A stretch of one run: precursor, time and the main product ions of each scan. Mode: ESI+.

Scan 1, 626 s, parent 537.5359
282.280 999 / 537.536 578 / 281.293 208 / 299.307 194 / 283.282 187 / 300.308 61

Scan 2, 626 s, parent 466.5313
466.538 999 / 133.087 90 / 121.105 65 / 348.242 60 / 107.082 51 / 240.150 48 / 215.258 45 / 399.048 45 / 365.178 43 / 339.176 40 / 405.256 38 / 178.167 37 / 421.346 35 / 267.144 33

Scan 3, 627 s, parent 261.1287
191.896 999 / 221.931 999

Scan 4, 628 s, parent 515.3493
515.352 999 / 176.962 97 / 513.490 94 / 292.967 92 / 181.134 75 / 513.389 71 / 451.986 66 / 510.454 66 / 478.118 59 / 331.177 54 / 512.507 54 / 513.333 54 / 230.244 52 / 513.433 49

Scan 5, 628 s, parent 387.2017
387.199 999 / 385.252 353 / 341.192 280 / 385.288 111 / 384.057 82 / 304.981 76 / 342.157 63 / 385.377 63 / 385.157 55 / 384.277 47

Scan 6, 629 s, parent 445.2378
445.241 999 / 443.300 222 / 399.229 80 / 182.161 44 / 310.336 44 / 244.168 42 / 159.082 41 / 442.281 36 / 342.199 31 / 443.235 31 / 405.142 30

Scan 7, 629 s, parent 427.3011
427.305 999 / 81.068 109 / 425.297 85 / 395.902 68 / 371.031 65 / 101.056 63 / 238.058 63 / 382.298 63 / 337.307 60 / 243.120 56 / 165.091 51 / 255.976 51 / 198.980 46 / 179.102 44

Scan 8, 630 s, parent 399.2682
311.293 999 / 399.269 444 / 356.989 87 / 397.357 80 / 354.230 65 / 332.119 63 / 397.404 63 / 287.199 55 / 397.241 51 / 353.224 43 / 312.305 41

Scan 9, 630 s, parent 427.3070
427.302 999 / 386.977 108 / 134.072 68 / 190.900 61 / 386.884 61 / 425.161 57 / 425.349 57 / 171.008 54 / 409.353 54 / 255.065 49 / 425.294 49 / 90.976 47 / 384.973 47 / 112.051 45

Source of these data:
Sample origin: Homo sapiens
Instrument: maXis
Study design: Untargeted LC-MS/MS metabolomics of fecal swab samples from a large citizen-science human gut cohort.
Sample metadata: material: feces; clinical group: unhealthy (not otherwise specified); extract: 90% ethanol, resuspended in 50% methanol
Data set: AmericanGut3K dataset
Accession: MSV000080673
